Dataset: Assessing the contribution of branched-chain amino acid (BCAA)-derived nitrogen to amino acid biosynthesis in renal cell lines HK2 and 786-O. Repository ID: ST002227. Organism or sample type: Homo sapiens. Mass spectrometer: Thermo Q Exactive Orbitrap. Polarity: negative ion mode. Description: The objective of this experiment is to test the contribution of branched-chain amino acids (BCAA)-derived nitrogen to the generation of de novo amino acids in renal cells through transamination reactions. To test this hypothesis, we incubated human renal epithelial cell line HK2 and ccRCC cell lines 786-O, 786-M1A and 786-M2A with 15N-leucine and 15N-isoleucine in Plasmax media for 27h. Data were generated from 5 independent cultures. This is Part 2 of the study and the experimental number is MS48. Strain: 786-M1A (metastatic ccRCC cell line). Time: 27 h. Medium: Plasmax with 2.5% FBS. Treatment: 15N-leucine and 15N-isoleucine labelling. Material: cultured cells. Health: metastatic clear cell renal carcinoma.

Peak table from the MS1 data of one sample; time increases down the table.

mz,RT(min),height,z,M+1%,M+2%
298.989,11.58,6.0e4,-,-,-
221.011,11.60,3.0e5,-,-,-
346.055,11.60,1.2e5,-,-,-
246.967,11.60,1.1e5,-,-,-
113.024,11.60,7.9e4,-,-,-
262.144,11.60,7.6e4,-,-,-
265.147,11.60,7.4e4,-,-,-
473.238,11.60,7.4e4,-,-,-
361.006,11.60,7.1e4,-,-,-
396.114,11.60,7.0e4,-,-,-
293.175,11.62,4.2e5,1,22,-
238.127,11.62,2.4e5,1,23,-
644.020,11.62,9.3e4,1,44,-
666.003,11.62,5.2e4,-,-,-
173.081,11.62,5.0e4,-,-,-
110.975,11.62,5.0e4,-,-,-
650.038,11.64,2.7e5,1,36,-
169.098,11.64,2.7e5,-,-,-
78.959,11.64,2.1e5,-,-,-
188.092,11.64,1.7e5,-,-,-
316.999,11.64,1.4e5,-,-,-
170.082,11.64,1.2e5,-,-,-
114.934,11.64,1.0e5,-,-,-
185.081,11.64,9.6e4,-,-,-
710.047,11.64,8.5e4,-,-,-
131.035,11.64,7.7e4,-,-,-
94.977,11.64,6.7e4,-,-,-
244.118,11.64,6.3e4,-,-,-
494.046,11.64,5.8e4,-,-,-
138.019,11.66,5.8e5,-,-,-
672.020,11.66,1.5e5,-,-,-
411.089,11.66,1.3e5,-,-,-
184.061,11.66,6.3e4,-,-,-
639.045,11.66,5.3e4,2,95,-
310.901,11.68,2.4e5,-,-,-
232.010,11.68,2.0e5,-,-,-
192.017,11.68,1.3e5,-,-,-
96.984,11.68,1.0e5,-,-,-
117.928,11.70,2.2e5,-,-,-
94.993,11.70,1.4e5,-,-,-
292.891,11.70,1.4e5,-,-,-
219.164,11.70,9.7e4,-,-,-
238.108,11.70,6.4e4,-,-,-
121.029,11.73,8.0e5,-,-,-
195.905,11.73,6.2e5,-,-,-
134.894,11.73,5.5e5,-,-,-
208.934,11.73,3.5e5,-,-,-
192.911,11.73,2.1e5,-,-,-
129.055,11.73,2.0e5,-,-,-
210.931,11.73,1.5e5,-,-,-
196.903,11.73,1.5e5,-,-,-
286.911,11.73,1.2e5,-,-,-
124.007,11.73,1.0e5,-,-,-
273.037,11.73,8.7e4,-,-,-
370.868,11.73,6.0e4,-,-,-
313.930,11.75,3.8e5,1,20,11
276.931,11.75,4.8e4,-,-,-
613.139,11.77,4.2e5,1,32,11
350.860,11.77,1.3e5,-,-,-
132.923,11.77,9.1e4,-,-,-
274.880,11.77,7.6e4,-,-,-
330.861,11.77,7.1e4,-,-,-
311.901,11.77,5.8e4,-,-,-
95.980,11.79,5.2e5,-,-,-
76.970,11.79,3.3e5,-,-,-
273.882,11.79,1.8e5,-,-,-
234.921,11.79,1.8e5,-,-,-
78.919,11.79,1.7e5,-,-,-
140.919,11.79,1.1e5,-,-,-
93.019,11.79,9.6e4,-,-,-
94.977,11.79,7.0e4,-,-,-
118.926,11.79,5.8e4,-,-,-
94.971,11.79,5.3e4,-,-,-
148.991,11.79,5.2e4,-,-,-
272.882,11.81,8.3e5,-,-,-
96.977,11.81,3.4e5,-,-,-
229.011,11.81,2.7e5,-,-,-
254.881,11.81,1.8e5,-,-,-
252.883,11.81,1.7e5,-,-,-
143.915,11.81,9.7e4,-,-,-
312.913,11.81,6.9e4,-,-,-
332.858,11.81,6.8e4,-,-,-
196.909,11.81,6.3e4,-,-,-
137.035,11.81,6.0e4,-,-,-
268.924,11.81,5.9e4,-,-,-
288.886,11.81,5.0e4,-,-,-
228.931,11.83,3.5e5,-,-,-
233.923,11.83,2.5e5,-,-,-
80.917,11.83,2.3e5,-,-,-
391.907,11.83,7.4e4,-,-,-
105.936,11.85,5.5e5,-,-,-
146.965,11.85,4.4e5,-,-,-
222.914,11.85,2.0e5,-,-,-
184.967,11.85,1.9e5,-,-,-
188.939,11.85,1.5e5,-,-,-
142.917,11.85,1.1e5,-,-,-
206.949,11.85,8.1e4,-,-,-
118.918,11.85,6.3e4,-,-,-
156.942,11.87,3.9e5,-,-,-
162.959,11.87,2.7e5,-,-,-
262.907,11.87,1.6e5,-,-,-
328.878,11.87,1.5e5,-,-,-
294.903,11.87,1.5e5,-,-,-
140.978,11.87,9.1e4,-,-,-
89.024,11.90,5.1e5,-,-,-
394.850,11.90,9.6e4,-,-,-
135.018,11.92,7.8e5,-,-,-
94.993,11.92,1.7e5,-,-,-
334.895,11.92,1.7e5,-,-,-
102.064,11.92,1.5e5,-,-,-
400.867,11.92,1.1e5,-,-,-
231.027,11.92,6.4e4,-,-,-
222.764,11.92,5.1e4,-,-,-
125.900,11.94,2.3e5,-,-,-
154.996,11.94,2.0e5,-,-,-
454.570,11.94,9.7e4,2,60,-
260.959,11.94,6.3e4,-,-,-
122.967,11.96,1.6e5,-,-,-
134.961,11.96,1.1e5,-,-,-
166.957,11.96,1.1e5,-,-,-
114.998,11.96,8.0e4,-,-,-
434.842,11.96,6.4e4,-,-,-
116.934,11.96,5.6e4,-,-,-
462.933,11.96,5.6e4,-,-,-
217.991,11.98,2.9e5,-,-,-
236.987,11.98,2.2e5,-,-,-
249.149,11.98,1.6e5,-,-,-
78.959,12.00,3.6e5,-,-,-
289.017,12.00,3.5e5,-,-,-
384.956,12.00,2.9e5,-,-,-
224.915,12.00,1.7e5,-,-,-
94.993,12.00,1.2e5,-,-,-
219.186,12.00,9.2e4,-,-,-
258.890,12.00,7.3e4,-,-,-
261.108,12.00,6.1e4,-,-,-
331.947,12.02,7.9e5,-,-,-
232.939,12.02,3.1e5,-,-,-
215.936,12.02,2.1e5,-,-,-
260.891,12.02,1.0e5,-,-,-
133.029,12.04,5.4e5,-,-,-
133.007,12.04,5.2e5,-,-,-
308.991,12.04,4.4e5,-,-,-
133.000,12.04,4.3e5,-,-,-
140.011,12.04,3.8e5,-,-,-
274.024,12.04,2.3e5,-,-,-
87.008,12.04,2.2e5,-,-,-
133.002,12.04,1.9e5,-,-,-
133.024,12.04,1.8e5,-,-,-
221.149,12.04,8.5e4,-,-,-
94.030,12.04,8.0e4,-,-,-
155.107,12.04,7.4e4,-,-,-
272.947,12.06,2.7e5,-,-,-
125.900,12.06,2.4e5,-,-,-
145.123,12.06,2.4e5,-,-,-
297.046,12.06,2.0e5,-,-,-
254.936,12.06,1.3e5,-,-,-
554.822,12.06,1.2e5,-,-,-
221.946,12.06,7.0e4,-,-,-
652.798,12.09,1.1e5,-,-,-
105.936,12.11,5.5e5,-,-,-
221.059,12.11,3.8e5,-,-,-
115.040,12.11,2.8e5,-,-,-
238.976,12.11,2.5e5,-,-,-
134.061,12.11,2.3e5,-,-,-
326.988,12.11,1.4e5,-,-,-
124.001,12.11,6.4e4,-,-,-
404.052,12.13,6.3e4,-,-,-
96.977,12.15,3.6e5,-,-,-
136.949,12.15,2.2e5,-,-,-
180.899,12.15,1.2e5,-,-,-
237.988,12.15,9.0e4,-,-,-
328.967,12.15,8.3e4,-,-,-
176.958,12.15,8.2e4,-,-,-
194.996,12.15,8.2e4,-,-,-
140.976,12.15,7.5e4,-,-,-
646.783,12.15,7.4e4,-,-,-
129.092,12.17,5.8e5,-,-,-
632.780,12.17,1.6e5,-,-,-
356.998,12.17,1.5e5,-,-,-
526.822,12.17,1.3e5,-,-,-
213.078,12.17,1.2e5,-,-,-
319.036,12.17,8.3e4,-,-,-
75.008,12.17,6.8e4,-,-,-
412.868,12.17,5.4e4,-,-,-
136.962,12.19,8.4e5,-,-,-
96.966,12.19,7.1e5,-,-,-
194.955,12.19,3.9e5,-,-,-
176.943,12.19,3.6e5,-,-,-
427.017,12.19,3.6e5,-,-,-
608.835,12.19,3.2e5,-,-,-
259.021,12.19,3.0e5,-,-,-
171.847,12.19,1.7e5,-,-,-
96.943,12.19,1.7e5,-,-,-
514.823,12.19,1.1e5,-,-,-
187.900,12.19,8.8e4,-,-,-
197.899,12.19,4.8e4,-,-,-
152.927,12.21,9.3e5,-,-,-
308.057,12.21,2.5e5,-,-,-
97.973,12.21,2.4e5,-,-,-
474.811,12.21,2.3e5,-,-,-
